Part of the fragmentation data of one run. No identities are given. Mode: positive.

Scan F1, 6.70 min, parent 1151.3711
strong (>30%): 760.588 782.569
medium (5-30%): 184.073 723.494 761.589 783.571 1151.368

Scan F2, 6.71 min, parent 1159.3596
strong (>30%): 1159.352
medium (5-30%): 760.586 761.588 762.595
weak (<5%): 184.072 504.359 763.597 764.593 779.563 798.548 922.559

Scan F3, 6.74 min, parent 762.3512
strong (>30%): 184.073 185.075
medium (5-30%): 124.999 186.077 760.163

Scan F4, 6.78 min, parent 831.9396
strong (>30%): 184.072 810.599 811.603
medium (5-30%): 649.518 773.512 786.603 808.590 812.610

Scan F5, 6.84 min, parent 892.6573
strong (>30%): 834.596 834.632
medium (5-30%): 184.069 526.335 627.534 751.520 810.553 810.587 810.642 832.551
weak (<5%): 266.061 506.359

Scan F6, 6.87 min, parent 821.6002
strong (>30%): 821.599
medium (5-30%): 184.073 194.056 628.542 810.605
weak (<5%): 195.060 627.535 649.518 773.514 809.592 811.607

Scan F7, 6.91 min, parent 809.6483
strong (>30%): 184.073 626.521 750.515 786.603
medium (5-30%): 146.981 604.539 625.518 649.518 749.511 773.513 787.606 807.013

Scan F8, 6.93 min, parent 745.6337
strong (>30%): 604.540
medium (5-30%): 184.072 603.536

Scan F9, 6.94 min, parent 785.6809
strong (>30%): 184.072
medium (5-30%): 185.075

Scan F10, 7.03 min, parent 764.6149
strong (>30%): 579.537 623.538
medium (5-30%): 184.072

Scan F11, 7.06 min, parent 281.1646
strong (>30%): 149.023 150.025 151.027
medium (5-30%): 121.026 206.087 207.092 281.166

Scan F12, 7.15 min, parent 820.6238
strong (>30%): 762.604 820.629
medium (5-30%): 184.073

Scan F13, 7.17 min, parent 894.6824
strong (>30%): 836.616
medium (5-30%): 184.074

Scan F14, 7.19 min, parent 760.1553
strong (>30%): 184.073
medium (5-30%): 185.076

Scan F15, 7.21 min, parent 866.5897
strong (>30%): 784.588 866.588
medium (5-30%): 184.073 601.516 725.503 808.588 810.605
weak (<5%): 185.076 638.550 765.609 779.584

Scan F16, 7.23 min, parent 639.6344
strong (>30%): 639.642
medium (5-30%): 88.112 534.529 622.324
weak (<5%): 264.271 510.203 534.502 552.527 552.559 552.574 566.284 604.533 622.416

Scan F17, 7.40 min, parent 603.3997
strong (>30%): 264.268 265.270 335.174

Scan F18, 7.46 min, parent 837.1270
strong (>30%): 653.545 654.550 777.539 778.546
medium (5-30%): 146.980 184.072 631.574 632.572 837.120
weak (<5%): 814.636

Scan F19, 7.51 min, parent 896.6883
strong (>30%): 838.639 896.681
medium (5-30%): 184.073 836.620

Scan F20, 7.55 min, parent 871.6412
strong (>30%): 871.641
medium (5-30%): 266.980 769.266 812.565 813.648
weak (<5%): 184.072 219.175 593.509 688.559 784.588 811.576 812.641 815.641

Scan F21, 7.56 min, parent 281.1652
strong (>30%): 149.022 150.025 151.027
medium (5-30%): 206.086 207.093 281.165

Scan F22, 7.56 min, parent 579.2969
strong (>30%): 301.141
medium (5-30%): 579.294

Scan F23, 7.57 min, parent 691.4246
strong (>30%): 301.141 413.267 691.417

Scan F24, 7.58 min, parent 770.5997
strong (>30%): 770.604
medium (5-30%): 711.535
weak (<5%): 184.073 264.270 369.359 565.560 572.560 587.533 590.586 616.516 628.572 629.583 668.241 705.462 752.622 752.656 752.676

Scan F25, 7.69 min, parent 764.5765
strong (>30%): 764.570
medium (5-30%): 102.127 579.534 663.458
weak (<5%): 101.105 184.073 186.070 495.262 551.336 607.373 607.397 607.420 623.565 623.593

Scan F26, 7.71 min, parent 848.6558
strong (>30%): 790.638 848.663
medium (5-30%): 184.073

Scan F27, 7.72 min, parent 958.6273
strong (>30%): 663.455 680.481
medium (5-30%): 607.389 898.614 900.671
weak (<5%): 835.708

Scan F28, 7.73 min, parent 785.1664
strong (>30%): 184.070 642.594 644.617
medium (5-30%): 123.095 185.070 604.604 605.603 622.600 641.590 642.557 642.630 643.578 643.600 644.584 726.488 726.532 750.560

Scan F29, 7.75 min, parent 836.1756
strong (>30%): 652.600 653.604 776.594 777.598
medium (5-30%): 836.170

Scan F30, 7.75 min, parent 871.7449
strong (>30%): 813.687
medium (5-30%): 184.072 871.742

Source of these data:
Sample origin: Mus musculus
Material: plasma
Treatment: control diet
Strain: C57BL/6
Time: 16 weeks of age
Data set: Metabolomics Workbench ST000676 - GNPS - Effect of high fat diet and streptozotocin treatment on neuropathy
